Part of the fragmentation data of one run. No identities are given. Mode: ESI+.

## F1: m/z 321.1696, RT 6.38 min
m/z | relative abundance
321.169 | 100.0
303.159 | 68.9
303.123 | 27.5
285.149 | 39.6
275.164 | 43.1
275.129 | 21.8
261.148 | 31.2
257.154 | 42.1
257.116 | 20.2
243.138 | 20.2
229.159 | 23.7
229.123 | 22.0
215.143 | 23.4
215.108 | 16.6
203.106 | 16.2
201.128 | 17.1
197.133 | 17.4
187.112 | 19.7
173.133 | 23.3
173.096 | 18.6
171.117 | 23.4
159.117 | 29.6
159.081 | 16.7
157.102 | 18.2
145.101 | 26.2
133.101 | 19.1
119.086 | 21.6
107.086 | 18.1

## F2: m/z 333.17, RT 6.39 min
m/z | relative abundance
333.169 | 100.0
315.196 | 11.9
315.159 | 48.7
315.122 | 18.1
297.148 | 19.7
287.164 | 40.2
287.128 | 14.8
273.149 | 11.3
269.154 | 32.8
269.118 | 13.7
255.138 | 12.4
251.143 | 11.4
245.154 | 11.8
241.159 | 20.8
241.123 | 13.0
231.138 | 11.5
227.144 | 12.9
223.149 | 11.5
213.127 | 14.2
185.132 | 12.7
185.096 | 11.6
173.096 | 11.1
171.117 | 16.8
159.117 | 12.3
157.101 | 16.8
145.101 | 15.3
135.080 | 11.6
133.101 | 13.2

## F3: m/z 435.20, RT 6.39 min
m/z | relative abundance
417.194 | 100.0
399.179 | 51.6
389.197 | 32.3
381.171 | 41.4
371.186 | 73.9
353.175 | 48.0
325.180 | 41.8
311.164 | 32.3
307.169 | 30.9
283.170 | 31.4
269.154 | 32.2
251.144 | 32.7
209.133 | 28.8
191.107 | 29.9
187.112 | 31.4
185.133 | 29.1
173.096 | 32.1
159.117 | 30.8
159.080 | 32.2
157.102 | 29.4
145.101 | 40.7
121.101 | 32.1
119.086 | 42.9
109.065 | 33.3
107.086 | 37.4
105.070 | 30.8
83.049 | 31.1
81.070 | 29.0

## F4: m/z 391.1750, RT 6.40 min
m/z | relative abundance
391.174 | 86.5
373.203 | 8.8
373.165 | 28.3
355.192 | 8.4
355.154 | 14.3
345.171 | 15.1
331.155 | 7.7
329.175 | 7.8
327.195 | 9.6
327.159 | 19.7
313.143 | 8.1
309.185 | 6.7
309.148 | 10.2
299.164 | 12.3
285.149 | 11.0
281.153 | 11.6
267.138 | 9.0
225.128 | 6.5
213.128 | 6.8
199.112 | 6.4
197.132 | 7.6
173.096 | 7.3
171.117 | 7.6
167.034 | 6.5
157.102 | 7.4
149.024 | 100.0
121.101 | 7.4
107.086 | 6.9

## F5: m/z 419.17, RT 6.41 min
m/z | relative abundance
401.205 | 81.8
401.152 | 100.0
383.188 | 57.3
373.203 | 48.3
373.164 | 59.5
355.192 | 89.4
355.154 | 63.9
341.175 | 39.0
337.180 | 42.7
327.159 | 64.8
309.148 | 45.6
295.169 | 35.6
295.133 | 36.2
281.154 | 45.3
223.148 | 37.7
211.111 | 37.7
203.107 | 35.3
189.091 | 40.5
173.096 | 36.0
171.117 | 42.1
159.117 | 35.0
145.101 | 45.2
121.101 | 43.7
119.085 | 47.9
109.065 | 38.0
107.086 | 38.5
95.049 | 35.0
93.070 | 36.0

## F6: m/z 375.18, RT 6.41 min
m/z | relative abundance
375.180 | 100.0
357.170 | 37.6
357.132 | 14.3
339.160 | 17.6
329.175 | 19.8
329.139 | 11.1
315.159 | 9.5
311.164 | 26.0
297.148 | 7.6
293.153 | 10.6
283.169 | 12.9
283.134 | 8.5
269.153 | 10.3
265.159 | 9.5
255.138 | 8.1
251.144 | 8.6
227.144 | 7.6
227.107 | 8.0
213.128 | 8.0
209.133 | 11.2
173.096 | 8.6
171.117 | 7.8
157.101 | 10.9
145.101 | 8.0
133.101 | 7.5
119.086 | 10.1
109.102 | 8.5
83.049 | 7.9

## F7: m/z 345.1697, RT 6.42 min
m/z | relative abundance
345.170 | 100.0
327.159 | 26.0
327.122 | 6.9
309.148 | 7.1
299.164 | 28.4
299.127 | 9.1
285.148 | 7.9
281.154 | 17.1
271.170 | 6.5
267.138 | 6.3
257.154 | 6.5
253.159 | 10.0
243.138 | 8.2
239.143 | 8.3
225.164 | 6.6
225.128 | 6.2
211.148 | 6.1
199.112 | 5.8
197.133 | 8.7
185.133 | 5.7
183.117 | 6.7
171.117 | 9.8
159.117 | 5.5
157.102 | 7.4
147.081 | 5.6
145.101 | 6.1
121.101 | 5.5
119.086 | 6.6

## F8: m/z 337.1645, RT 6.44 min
m/z | relative abundance
337.164 | 86.2
319.190 | 26.4
319.154 | 100.0
301.143 | 49.9
291.159 | 49.1
277.144 | 19.4
273.149 | 80.7
259.134 | 27.5
255.138 | 35.4
245.154 | 45.4
231.138 | 39.5
227.143 | 36.4
217.123 | 21.4
217.087 | 27.2
213.127 | 25.1
203.143 | 19.7
203.107 | 19.2
189.091 | 24.4
185.133 | 26.3
171.117 | 25.6
171.081 | 24.1
159.117 | 27.8
157.101 | 19.3
145.101 | 31.4
133.101 | 20.3
121.101 | 22.3
119.086 | 23.0
107.086 | 20.5

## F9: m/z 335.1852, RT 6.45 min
m/z | relative abundance
335.186 | 75.3
317.175 | 100.0
317.138 | 38.4
299.164 | 27.3
299.128 | 16.0
289.180 | 32.7
289.143 | 39.2
273.182 | 14.8
273.151 | 17.4
271.169 | 47.9
271.133 | 33.8
257.154 | 15.5
243.138 | 33.0
229.159 | 14.3
229.123 | 20.6
227.143 | 14.8
187.112 | 16.8
185.133 | 20.3
173.132 | 21.2
173.097 | 14.2
171.117 | 18.6
159.117 | 17.2
147.117 | 18.6
145.102 | 20.4
135.117 | 46.8
133.101 | 17.0
109.065 | 15.1
107.086 | 14.2

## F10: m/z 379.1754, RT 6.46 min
m/z | relative abundance
379.175 | 100.0
361.165 | 59.8
343.192 | 15.3
343.155 | 39.1
333.170 | 39.8
319.154 | 16.9
315.159 | 60.6
301.143 | 20.1
297.148 | 35.1
287.165 | 24.0
273.149 | 17.4
269.154 | 25.5
255.139 | 18.9
227.144 | 18.2
213.127 | 14.5
211.149 | 13.5
199.112 | 14.4
187.112 | 15.3
173.096 | 13.5
171.117 | 14.0
159.117 | 17.8
157.101 | 16.4
145.101 | 15.9
135.081 | 13.5
133.101 | 14.6
119.086 | 14.5
109.065 | 13.6
107.086 | 15.1

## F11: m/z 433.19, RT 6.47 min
m/z | relative abundance
433.184 | 100.0
415.170 | 26.5
397.203 | 10.0
397.159 | 13.5
387.182 | 12.1
369.209 | 9.9
369.169 | 17.1
351.159 | 13.6
341.174 | 9.7
323.164 | 12.0
309.147 | 11.0
305.153 | 7.9
295.168 | 8.5
267.138 | 8.1
195.117 | 8.3
171.117 | 9.7
161.096 | 8.7
159.117 | 9.6
147.081 | 9.4
145.101 | 8.4
137.060 | 8.0
135.081 | 8.8
133.101 | 8.3
123.081 | 9.9
121.101 | 8.6
119.086 | 11.4
107.086 | 11.9
93.070 | 9.7

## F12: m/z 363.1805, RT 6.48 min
m/z | relative abundance
363.180 | 100.0
345.171 | 63.7
345.133 | 18.0
327.159 | 34.2
317.175 | 40.7
317.139 | 20.8
309.149 | 12.9
303.159 | 17.1
299.164 | 47.2
299.128 | 13.4
285.149 | 19.2
281.154 | 25.6
271.170 | 37.6
257.153 | 21.2
255.138 | 15.9
253.159 | 17.7
239.144 | 18.0
229.123 | 14.5
215.107 | 15.3
211.148 | 14.4
199.112 | 13.9
187.112 | 14.6
173.096 | 16.1
171.117 | 23.2
159.117 | 14.7
157.101 | 14.2
145.101 | 16.9
107.086 | 14.7

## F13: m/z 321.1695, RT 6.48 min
m/z | relative abundance
321.169 | 100.0
303.159 | 81.5
303.122 | 24.0
285.149 | 41.5
275.164 | 53.1
275.128 | 20.2
261.149 | 30.4
257.154 | 57.6
257.118 | 20.7
243.139 | 28.0
239.144 | 19.5
229.158 | 23.6
229.123 | 20.6
217.124 | 17.8
215.143 | 24.5
201.128 | 20.3
187.149 | 17.9
187.112 | 25.0
173.133 | 22.9
173.096 | 22.1
171.117 | 24.1
159.117 | 21.2
157.101 | 20.4
147.117 | 20.0
145.101 | 26.0
133.102 | 21.9
119.086 | 18.7
105.070 | 18.2

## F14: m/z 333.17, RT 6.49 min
m/z | relative abundance
333.169 | 100.0
315.200 | 16.6
315.159 | 52.6
315.122 | 17.9
297.148 | 22.6
287.164 | 37.1
287.128 | 11.2
273.149 | 13.3
269.154 | 33.9
259.170 | 13.3
245.154 | 13.1
241.159 | 16.4
241.123 | 14.5
227.143 | 20.0
227.108 | 13.4
213.128 | 12.7
199.112 | 14.9
197.133 | 11.9
187.112 | 12.3
185.132 | 15.5
173.096 | 14.2
171.117 | 15.0
159.117 | 14.1
157.101 | 14.0
145.101 | 13.8
133.101 | 11.3
119.086 | 16.8
109.101 | 11.8

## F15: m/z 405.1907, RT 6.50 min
m/z | relative abundance
405.190 | 100.0
387.180 | 31.1
387.136 | 13.3
369.169 | 28.3
359.186 | 20.2
359.148 | 10.7
341.176 | 30.2
327.158 | 13.8
323.164 | 18.3
313.180 | 19.4
313.143 | 11.4
299.164 | 10.7
295.169 | 21.0
281.153 | 17.4
253.159 | 11.9
229.123 | 9.7
215.107 | 11.7
211.112 | 9.7
199.112 | 10.0
183.117 | 11.9
173.133 | 10.7
173.096 | 12.1
171.117 | 12.3
145.102 | 12.2
133.101 | 11.3
121.101 | 9.9
119.086 | 9.5
107.086 | 12.2

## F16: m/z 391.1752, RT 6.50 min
m/z | relative abundance
391.174 | 76.9
373.202 | 9.0
373.165 | 25.6
355.191 | 9.8
355.154 | 18.4
345.170 | 16.3
329.174 | 6.6
327.196 | 9.5
327.159 | 20.4
309.148 | 10.5
299.164 | 12.0
285.148 | 8.3
281.153 | 11.1
267.138 | 7.9
255.138 | 6.9
239.143 | 7.3
211.113 | 7.0
187.112 | 7.0
183.117 | 6.7
173.096 | 7.7
171.117 | 8.1
167.034 | 10.9
157.101 | 7.1
149.024 | 100.0
145.101 | 8.1
121.101 | 7.8
119.085 | 10.2
107.086 | 9.1

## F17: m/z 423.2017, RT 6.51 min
m/z | relative abundance
423.206 | 100.0
405.196 | 40.9
387.183 | 34.2
377.159 | 13.4
369.171 | 23.6
359.186 | 33.3
345.170 | 14.0
341.175 | 33.0
327.160 | 13.5
323.164 | 16.5
313.180 | 19.6
299.163 | 14.5
295.169 | 17.0
241.123 | 14.4
229.123 | 16.6
227.144 | 15.6
215.107 | 13.2
173.097 | 15.2
171.117 | 15.2
157.101 | 18.4
145.101 | 15.1
137.096 | 14.2
135.081 | 13.7
133.101 | 17.4
121.101 | 16.6
109.065 | 15.6
107.086 | 17.4
95.086 | 14.4

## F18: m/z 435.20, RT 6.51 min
m/z | relative abundance
417.195 | 100.0
417.150 | 40.9
399.181 | 82.9
389.197 | 37.1
381.170 | 49.2
371.186 | 88.3
371.146 | 35.8
353.175 | 76.9
343.191 | 38.3
325.180 | 44.3
311.164 | 43.5
307.169 | 49.5
225.127 | 35.5
175.145 | 46.0
173.097 | 39.7
161.097 | 43.1
159.117 | 36.9
157.101 | 37.3
145.101 | 37.2
143.086 | 35.1
123.081 | 34.8
121.101 | 42.1
119.086 | 42.9
109.065 | 35.8
107.086 | 51.6
105.070 | 37.9
84.081 | 40.7
83.049 | 36.6

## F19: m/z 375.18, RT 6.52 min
m/z | relative abundance
375.180 | 100.0
357.208 | 7.8
357.170 | 37.6
357.132 | 12.7
339.160 | 14.1
329.175 | 27.2
315.157 | 10.7
311.164 | 19.0
297.149 | 8.3
293.153 | 8.8
283.169 | 13.0
269.154 | 11.3
265.158 | 7.1
255.139 | 8.7
251.143 | 9.1
241.123 | 7.2
223.149 | 8.5
209.133 | 7.0
195.117 | 7.5
187.112 | 7.1
183.117 | 7.7
173.096 | 7.2
171.117 | 9.6
163.076 | 7.4
159.117 | 7.0
157.102 | 7.4
145.101 | 8.7
83.086 | 7.1

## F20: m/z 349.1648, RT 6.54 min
m/z | relative abundance
349.164 | 100.0
331.191 | 36.2
331.154 | 77.2
313.180 | 28.9
313.143 | 42.4
303.159 | 49.3
289.144 | 19.0
285.185 | 22.3
285.149 | 59.2
267.138 | 25.3
259.170 | 17.6
257.154 | 47.8
243.138 | 27.2
241.160 | 18.7
239.143 | 21.6
229.123 | 23.5
225.128 | 20.5
215.143 | 17.8
211.147 | 18.2
197.133 | 22.6
173.133 | 16.6
173.096 | 17.3
171.117 | 19.4
159.117 | 20.7
157.101 | 21.9
145.102 | 21.9
121.101 | 19.1
107.086 | 20.0

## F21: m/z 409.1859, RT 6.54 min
m/z | relative abundance
409.186 | 100.0
391.175 | 81.6
373.162 | 57.3
363.184 | 41.1
355.154 | 29.5
349.166 | 36.2
345.171 | 83.6
327.159 | 68.0
313.144 | 28.8
303.159 | 31.4
299.164 | 47.1
285.149 | 28.4
271.169 | 28.3
257.154 | 35.0
243.138 | 30.3
183.117 | 36.0
173.096 | 34.9
171.117 | 37.0
159.117 | 30.9
157.102 | 31.1
149.097 | 29.2
123.081 | 29.0
121.101 | 35.0
119.086 | 31.8
107.086 | 30.9
105.070 | 34.5
93.070 | 30.3
81.070 | 31.1

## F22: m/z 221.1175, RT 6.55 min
m/z | relative abundance
221.117 | 17.3
203.107 | 46.5
175.112 | 5.2
165.055 | 53.4
163.076 | 14.5
161.096 | 100.0
137.096 | 24.8
137.060 | 4.2
133.101 | 4.5
85.029 | 36.9
83.049 | 13.4

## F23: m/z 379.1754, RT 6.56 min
m/z | relative abundance
379.174 | 100.0
361.202 | 17.5
361.165 | 72.3
343.155 | 49.5
333.170 | 44.9
325.145 | 18.6
319.155 | 18.0
315.195 | 17.2
315.159 | 67.8
301.143 | 22.6
297.148 | 43.5
287.164 | 31.6
273.149 | 18.2
271.170 | 21.9
269.154 | 35.7
227.144 | 22.7
199.112 | 20.3
185.133 | 16.9
183.117 | 16.8
171.117 | 22.2
159.117 | 19.6
157.101 | 20.8
133.101 | 21.3
119.086 | 18.2
109.065 | 16.9
107.086 | 23.4
105.070 | 17.3
95.086 | 17.5

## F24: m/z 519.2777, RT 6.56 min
m/z | relative abundance
501.208 | 44.4
483.204 | 40.1
447.348 | 45.4
281.154 | 43.5
201.127 | 50.2
177.091 | 43.7
175.075 | 46.1
173.096 | 44.6
171.117 | 55.0
163.112 | 57.4
159.081 | 51.1
157.102 | 52.1
151.076 | 48.3
149.096 | 44.6
145.102 | 53.1
143.086 | 42.7
135.081 | 58.1
131.085 | 41.4
125.060 | 53.0
123.081 | 91.8
121.101 | 60.7
119.086 | 100.0
109.101 | 50.8
107.085 | 63.9
97.065 | 40.4
95.086 | 45.8
95.049 | 43.9
81.070 | 47.1

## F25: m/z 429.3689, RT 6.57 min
m/z | relative abundance
411.359 | 25.0
411.224 | 4.7
411.177 | 15.0
393.350 | 22.0
365.210 | 9.0
309.149 | 4.3
304.299 | 3.9
257.223 | 19.7
239.212 | 100.0
217.123 | 3.9
209.132 | 4.9
187.112 | 7.6
186.185 | 9.2
173.096 | 4.2
171.117 | 4.8
163.076 | 4.2
151.075 | 4.4
145.102 | 3.9
133.102 | 9.4
123.117 | 7.6
121.101 | 7.6
119.086 | 4.4
109.101 | 8.7
109.065 | 5.0
107.086 | 11.3
95.086 | 15.7
93.070 | 5.0
81.070 | 8.4

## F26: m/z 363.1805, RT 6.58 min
m/z | relative abundance
363.179 | 100.0
345.170 | 63.8
345.133 | 13.3
327.159 | 36.2
317.175 | 35.7
317.139 | 18.1
303.159 | 18.2
299.164 | 56.3
299.127 | 13.9
285.149 | 17.4
281.154 | 22.4
271.169 | 24.5
271.133 | 14.0
257.154 | 19.0
243.138 | 13.0
239.144 | 13.1
229.123 | 13.3
211.148 | 14.8
201.127 | 13.3
197.133 | 16.0
187.111 | 15.0
183.117 | 16.9
171.117 | 18.1
157.101 | 15.8
145.101 | 13.9
133.101 | 13.5
119.086 | 14.2
107.086 | 16.6

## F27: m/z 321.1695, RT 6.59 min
m/z | relative abundance
321.170 | 100.0
303.159 | 78.6
285.148 | 35.7
275.164 | 43.7
261.148 | 18.3
257.154 | 59.4
243.138 | 21.7
233.119 | 18.5
229.159 | 24.5
229.123 | 17.1
215.144 | 26.0
201.128 | 20.0
189.127 | 22.2
187.148 | 19.6
187.112 | 21.6
185.133 | 19.1
173.132 | 20.9
173.097 | 18.9
171.117 | 35.9
161.096 | 77.8
159.117 | 21.0
159.080 | 17.3
157.101 | 18.6
145.101 | 30.4
143.086 | 55.1
133.101 | 26.3
119.086 | 22.5
105.070 | 18.7

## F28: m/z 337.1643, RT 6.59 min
m/z | relative abundance
337.164 | 100.0
319.191 | 23.9
319.154 | 85.3
301.180 | 22.0
301.143 | 61.4
291.158 | 57.2
277.144 | 17.8
273.184 | 19.2
273.149 | 93.0
259.133 | 30.5
255.138 | 39.5
245.154 | 52.5
231.138 | 41.3
227.143 | 36.2
217.123 | 21.6
215.143 | 18.1
213.128 | 20.1
189.091 | 18.4
185.133 | 30.1
173.097 | 21.2
171.117 | 28.2
161.096 | 18.4
159.117 | 23.3
147.117 | 21.2
145.101 | 25.8
133.101 | 19.4
121.101 | 19.9
119.086 | 22.5

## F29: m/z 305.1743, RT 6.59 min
m/z | relative abundance
305.175 | 64.1
287.164 | 100.0
287.129 | 12.2
269.154 | 18.4
259.169 | 23.3
259.133 | 13.0
245.154 | 48.8
241.159 | 15.4
227.144 | 39.9
217.123 | 11.4
213.128 | 9.9
209.133 | 14.2
203.106 | 11.0
201.127 | 11.2
199.148 | 11.6
199.112 | 9.8
187.112 | 10.8
185.133 | 14.1
185.096 | 8.4
175.112 | 10.5
173.133 | 10.3
171.117 | 12.2
161.096 | 8.3
159.117 | 13.0
157.101 | 14.3
145.101 | 10.1
119.086 | 7.9
107.086 | 7.6

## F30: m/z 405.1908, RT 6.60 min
m/z | relative abundance
405.190 | 100.0
387.182 | 39.9
387.141 | 15.3
369.171 | 25.0
359.188 | 21.9
351.160 | 11.5
341.212 | 11.5
341.176 | 37.0
323.165 | 25.5
313.181 | 13.9
313.143 | 11.6
299.164 | 15.5
295.169 | 21.7
281.154 | 13.6
267.138 | 11.0
257.153 | 11.0
225.127 | 10.8
209.133 | 10.9
197.133 | 15.0
171.117 | 14.3
161.096 | 16.0
157.102 | 12.0
121.101 | 11.5
119.086 | 11.7
109.065 | 10.7
107.086 | 11.1
95.086 | 12.9
95.049 | 11.6

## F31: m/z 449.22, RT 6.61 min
m/z | relative abundance
447.348 | 52.8
431.211 | 66.3
431.158 | 87.8
413.201 | 100.0
403.176 | 53.4
385.205 | 95.1
385.164 | 53.9
367.191 | 97.6
339.159 | 50.5
325.181 | 55.5
307.169 | 46.9
171.117 | 64.3
161.096 | 64.7
157.102 | 48.9
149.096 | 53.3
147.081 | 54.6
145.101 | 63.9
137.096 | 62.7
133.101 | 57.2
123.081 | 46.9
121.101 | 67.1
119.086 | 64.7
109.101 | 53.1
109.065 | 59.7
107.086 | 61.1
105.070 | 53.2
95.086 | 67.0
93.070 | 49.3

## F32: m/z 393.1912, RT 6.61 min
m/z | relative abundance
393.190 | 100.0
375.181 | 75.6
375.142 | 21.4
357.170 | 54.6
347.187 | 24.6
339.160 | 17.3
333.170 | 17.7
329.175 | 54.4
329.138 | 25.0
315.159 | 27.0
311.164 | 40.4
311.127 | 17.8
301.180 | 23.5
283.170 | 34.9
283.133 | 17.1
269.154 | 26.2
229.123 | 17.3
227.143 | 18.0
203.107 | 19.6
197.133 | 17.2
185.133 | 17.1
183.117 | 17.1
159.117 | 21.3
157.101 | 21.4
145.101 | 20.8
133.101 | 22.4
119.086 | 22.0
107.086 | 20.9

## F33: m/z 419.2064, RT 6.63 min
m/z | relative abundance
419.211 | 100.0
401.200 | 52.9
401.151 | 52.4
383.189 | 48.2
383.148 | 23.9
373.165 | 30.5
355.189 | 48.2
355.161 | 42.6
337.179 | 27.3
327.158 | 28.6
309.185 | 20.7
309.149 | 31.4
295.169 | 26.6
281.155 | 22.2
257.154 | 22.4
239.144 | 20.5
225.128 | 21.1
199.112 | 24.9
157.102 | 27.4
135.081 | 24.0
123.081 | 20.5
121.102 | 23.8
119.086 | 33.0
109.065 | 25.6
107.086 | 22.5
105.070 | 26.0
95.086 | 24.8
93.070 | 22.7

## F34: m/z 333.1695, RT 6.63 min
m/z | relative abundance
333.169 | 100.0
315.196 | 13.5
315.159 | 44.9
315.123 | 13.1
297.148 | 18.5
287.164 | 39.4
287.128 | 12.4
273.184 | 17.9
273.148 | 15.8
271.169 | 10.6
269.154 | 37.1
241.159 | 16.1
227.144 | 17.0
213.128 | 12.5
199.149 | 11.7
199.113 | 13.1
185.133 | 12.4
183.117 | 12.2
171.117 | 20.5
159.117 | 16.2
157.101 | 14.9
147.117 | 11.3
145.101 | 13.4
133.101 | 11.4
121.065 | 20.0
119.085 | 15.0
107.085 | 16.2
105.070 | 11.5

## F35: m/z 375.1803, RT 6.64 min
m/z | relative abundance
375.180 | 100.0
357.208 | 10.9
357.170 | 33.8
357.132 | 10.2
339.159 | 13.5
329.175 | 24.3
329.138 | 8.2
311.200 | 8.0
311.164 | 18.4
293.154 | 11.2
287.165 | 7.5
283.170 | 11.9
283.133 | 7.2
269.154 | 13.4
265.159 | 8.0
213.127 | 7.6
209.133 | 8.0
199.112 | 8.0
197.133 | 8.5
195.117 | 7.5
183.117 | 7.7
173.097 | 8.5
171.117 | 8.0
157.101 | 8.7
145.101 | 8.4
121.101 | 7.9
119.086 | 9.0
95.086 | 7.7

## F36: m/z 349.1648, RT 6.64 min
m/z | relative abundance
349.164 | 100.0
331.191 | 27.2
331.154 | 74.1
313.180 | 22.9
313.143 | 29.5
303.159 | 59.4
285.184 | 23.0
285.148 | 62.6
271.133 | 16.2
267.138 | 24.6
257.154 | 38.1
243.138 | 26.1
239.144 | 20.3
225.127 | 15.8
215.107 | 16.0
211.148 | 15.1
197.133 | 21.8
185.133 | 14.7
173.133 | 16.3
173.096 | 16.3
171.117 | 19.9
159.117 | 16.1
157.101 | 23.4
145.102 | 15.0
133.101 | 18.4
119.086 | 14.6
107.086 | 17.6
95.086 | 15.4

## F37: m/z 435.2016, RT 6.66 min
m/z | relative abundance
417.193 | 92.4
399.179 | 89.1
389.198 | 47.3
381.171 | 36.1
371.187 | 100.0
353.213 | 36.3
353.176 | 63.1
343.191 | 41.9
329.174 | 40.0
325.181 | 43.3
325.144 | 36.7
307.170 | 38.3
283.169 | 37.0
255.139 | 35.7
215.108 | 43.4
199.112 | 38.6
187.112 | 36.9
171.117 | 48.1
161.096 | 45.1
159.117 | 45.1
157.102 | 49.8
133.102 | 44.2
121.102 | 38.3
119.086 | 60.4
109.065 | 35.3
107.086 | 48.8
105.070 | 45.3
95.086 | 36.6

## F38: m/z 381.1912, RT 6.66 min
m/z | relative abundance
381.188 | 58.2
363.182 | 87.2
363.142 | 32.5
345.171 | 84.1
335.186 | 49.7
327.160 | 40.7
321.170 | 39.5
317.175 | 100.0
317.139 | 38.9
303.159 | 47.4
299.164 | 81.8
289.144 | 32.9
285.148 | 36.2
281.154 | 34.9
275.165 | 46.4
271.170 | 51.3
257.154 | 45.5
217.122 | 41.9
215.108 | 33.7
187.112 | 47.2
175.112 | 37.9
173.133 | 36.1
171.117 | 51.2
165.091 | 36.9
147.117 | 33.0
133.101 | 40.2
121.101 | 50.6
119.086 | 32.9

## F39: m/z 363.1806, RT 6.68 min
m/z | relative abundance
363.180 | 100.0
345.170 | 66.2
327.159 | 35.2
317.175 | 40.1
303.159 | 34.4
299.164 | 52.6
299.127 | 11.3
285.149 | 20.6
281.154 | 22.6
271.170 | 25.3
257.154 | 23.6
253.159 | 16.8
243.138 | 19.9
239.144 | 15.3
229.123 | 13.1
225.128 | 11.1
215.144 | 16.1
211.148 | 12.3
199.113 | 12.5
197.133 | 12.6
185.132 | 11.4
183.117 | 11.4
173.132 | 13.0
173.097 | 11.3
171.117 | 17.8
145.101 | 14.9
119.086 | 12.8
107.085 | 13.1

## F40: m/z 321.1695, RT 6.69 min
m/z | relative abundance
321.169 | 100.0
303.195 | 10.2
303.159 | 57.1
303.122 | 15.1
285.148 | 20.7
275.164 | 29.5
275.128 | 12.2
261.148 | 17.6
257.154 | 35.8
243.139 | 16.7
229.158 | 16.2
229.123 | 14.1
215.143 | 13.0
201.127 | 13.9
201.091 | 10.0
197.133 | 10.0
187.148 | 11.0
187.112 | 12.0
173.133 | 15.2
173.097 | 10.7
171.117 | 14.9
161.096 | 11.2
159.117 | 17.6
157.101 | 12.7
145.101 | 17.5
133.101 | 13.5
119.086 | 12.6
107.086 | 10.8

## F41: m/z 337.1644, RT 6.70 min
m/z | relative abundance
337.163 | 100.0
319.191 | 32.7
319.154 | 96.1
301.179 | 28.2
301.143 | 53.9
291.159 | 76.3
273.149 | 92.3
259.133 | 26.9
255.138 | 40.5
245.154 | 64.4
231.137 | 39.2
227.144 | 31.9
217.123 | 30.9
213.127 | 40.8
199.148 | 24.5
185.133 | 36.0
173.096 | 25.0
171.118 | 31.9
161.133 | 32.5
159.117 | 34.5
147.117 | 24.3
145.101 | 23.1
133.101 | 28.0
123.081 | 23.2
121.101 | 31.4
119.086 | 29.1
107.086 | 28.2
95.086 | 23.9

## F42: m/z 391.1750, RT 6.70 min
m/z | relative abundance
391.174 | 69.5
373.203 | 13.6
373.164 | 21.1
355.193 | 8.7
355.154 | 10.3
345.208 | 6.6
345.170 | 10.8
331.154 | 5.7
327.196 | 7.7
327.159 | 17.6
309.185 | 6.0
309.149 | 7.5
299.165 | 8.0
285.148 | 6.5
281.153 | 7.0
257.154 | 5.6
225.127 | 5.6
215.108 | 6.0
213.128 | 5.6
185.133 | 5.3
171.118 | 7.4
167.034 | 12.6
159.117 | 6.3
157.102 | 6.0
149.024 | 100.0
121.101 | 5.5
119.086 | 6.4
107.086 | 7.8

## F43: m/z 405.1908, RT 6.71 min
m/z | relative abundance
405.190 | 100.0
387.181 | 43.8
369.169 | 22.6
359.186 | 23.0
345.170 | 9.8
341.175 | 34.9
341.138 | 10.9
327.158 | 10.0
323.163 | 17.2
313.179 | 10.9
299.164 | 10.1
295.169 | 17.1
281.154 | 12.4
267.138 | 10.4
253.159 | 10.4
237.164 | 9.4
197.133 | 10.3
183.117 | 21.2
173.096 | 10.7
159.117 | 11.0
157.101 | 10.3
145.102 | 10.9
133.102 | 9.7
121.101 | 10.9
119.086 | 12.5
109.065 | 11.7
107.086 | 10.5
105.070 | 11.2

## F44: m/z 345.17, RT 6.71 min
m/z | relative abundance
345.169 | 100.0
327.159 | 23.5
327.123 | 5.5
309.148 | 6.3
299.200 | 5.2
299.164 | 19.2
285.148 | 7.3
281.154 | 12.3
271.169 | 7.0
253.159 | 6.9
239.144 | 7.8
225.127 | 5.7
213.127 | 5.6
211.149 | 5.9
199.112 | 5.4
197.133 | 5.8
185.132 | 5.6
183.117 | 5.7
181.102 | 4.8
175.112 | 4.7
173.097 | 5.9
171.117 | 6.0
169.102 | 4.9
159.117 | 5.9
157.102 | 5.7
149.096 | 4.7
119.086 | 5.9
107.086 | 5.6

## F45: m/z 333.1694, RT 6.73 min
m/z | relative abundance
333.169 | 100.0
315.196 | 16.8
315.159 | 56.5
315.121 | 17.5
297.149 | 19.9
287.164 | 51.7
287.128 | 12.7
273.148 | 14.1
269.154 | 35.9
269.118 | 18.6
259.168 | 12.3
241.159 | 23.1
241.123 | 13.6
227.143 | 15.3
213.127 | 14.5
199.150 | 15.7
199.112 | 11.6
195.117 | 12.0
187.112 | 12.0
185.132 | 13.8
171.118 | 16.4
159.117 | 16.8
157.101 | 18.0
145.101 | 12.7
133.102 | 13.7
121.101 | 13.5
119.086 | 19.7
107.086 | 14.4

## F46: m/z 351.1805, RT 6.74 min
m/z | relative abundance
351.180 | 66.6
333.170 | 100.0
333.132 | 23.9
315.158 | 65.9
305.174 | 61.3
287.164 | 88.6
273.148 | 36.6
269.154 | 40.9
259.169 | 39.7
259.133 | 23.5
245.154 | 43.4
241.159 | 32.5
231.139 | 23.0
227.143 | 37.8
217.123 | 23.9
203.107 | 27.7
199.149 | 25.4
187.112 | 26.6
173.133 | 32.4
173.097 | 24.0
171.117 | 26.5
161.096 | 22.6
159.117 | 27.9
157.101 | 26.4
135.080 | 22.3
121.101 | 61.6
109.065 | 22.6
107.086 | 30.4

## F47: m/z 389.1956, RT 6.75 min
m/z | relative abundance
389.196 | 100.0
371.186 | 31.4
371.147 | 15.9
353.176 | 21.8
353.137 | 6.7
343.190 | 11.1
343.157 | 10.0
335.165 | 8.1
329.175 | 8.4
325.180 | 26.6
325.143 | 12.6
311.164 | 12.5
307.168 | 9.0
297.148 | 7.6
293.153 | 6.7
283.170 | 9.4
271.132 | 8.1
269.154 | 8.5
265.160 | 8.3
209.133 | 6.9
203.107 | 8.8
201.128 | 7.1
171.081 | 11.2
159.117 | 7.8
157.101 | 7.0
133.101 | 6.8
119.086 | 8.0
95.049 | 7.1

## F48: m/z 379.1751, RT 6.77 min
m/z | relative abundance
379.174 | 100.0
361.202 | 20.2
361.165 | 70.0
343.191 | 18.2
343.155 | 46.1
333.170 | 45.1
325.142 | 18.1
319.153 | 17.4
315.195 | 23.0
315.159 | 64.7
301.143 | 24.4
297.148 | 37.3
287.164 | 30.8
273.149 | 18.8
271.168 | 18.9
269.154 | 32.1
255.139 | 23.3
227.143 | 17.3
213.127 | 19.9
203.107 | 18.6
183.116 | 18.3
173.096 | 18.0
161.096 | 18.0
159.116 | 19.2
157.101 | 25.3
133.101 | 22.7
119.085 | 19.2
107.086 | 19.9

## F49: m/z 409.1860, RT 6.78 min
m/z | relative abundance
409.185 | 92.5
391.174 | 100.0
373.202 | 42.1
373.163 | 52.1
363.180 | 34.5
345.170 | 61.3
331.153 | 41.4
327.159 | 68.3
317.175 | 44.1
303.158 | 31.2
299.164 | 51.4
285.147 | 30.0
257.155 | 31.5
243.138 | 31.9
229.122 | 34.1
163.075 | 31.6
157.101 | 44.4
149.096 | 33.5
145.102 | 33.0
135.081 | 35.6
133.101 | 30.6
123.080 | 31.4
121.101 | 36.6
119.086 | 47.6
109.101 | 30.2
109.065 | 33.3
107.085 | 32.6
95.086 | 31.1

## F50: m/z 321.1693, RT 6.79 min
m/z | relative abundance
321.169 | 100.0
303.159 | 63.2
285.148 | 37.4
275.164 | 65.5
275.128 | 17.7
261.148 | 18.8
257.153 | 59.8
243.137 | 21.9
233.154 | 17.7
229.159 | 26.3
215.143 | 24.5
215.107 | 17.9
211.148 | 19.2
201.127 | 16.1
187.148 | 17.9
187.112 | 22.2
173.133 | 23.3
173.096 | 16.6
171.117 | 20.2
161.096 | 16.7
159.117 | 20.7
157.101 | 16.7
145.101 | 17.5
133.101 | 20.2
121.101 | 19.2
119.086 | 23.1
107.086 | 17.9
95.086 | 16.6

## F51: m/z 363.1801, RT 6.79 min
m/z | relative abundance
363.179 | 100.0
345.170 | 58.1
345.132 | 12.8
327.159 | 30.2
317.175 | 32.0
303.159 | 11.1
299.164 | 45.5
299.128 | 13.2
285.149 | 23.3
281.154 | 19.4
271.169 | 30.8
271.133 | 11.4
257.153 | 18.8
253.159 | 14.1
243.139 | 11.0
239.143 | 15.7
213.127 | 11.0
211.147 | 10.7
197.133 | 12.1
187.112 | 12.2
185.133 | 14.5
171.117 | 12.9
159.117 | 12.9
157.101 | 11.2
145.101 | 12.8
119.085 | 10.6
107.085 | 14.4
105.070 | 11.8

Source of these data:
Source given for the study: environmental samples
MS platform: Q Exactive
Preparation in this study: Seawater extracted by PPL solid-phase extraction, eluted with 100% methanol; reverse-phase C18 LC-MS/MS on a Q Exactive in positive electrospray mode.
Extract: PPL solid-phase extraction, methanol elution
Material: seawater dissolved organic matter
Method: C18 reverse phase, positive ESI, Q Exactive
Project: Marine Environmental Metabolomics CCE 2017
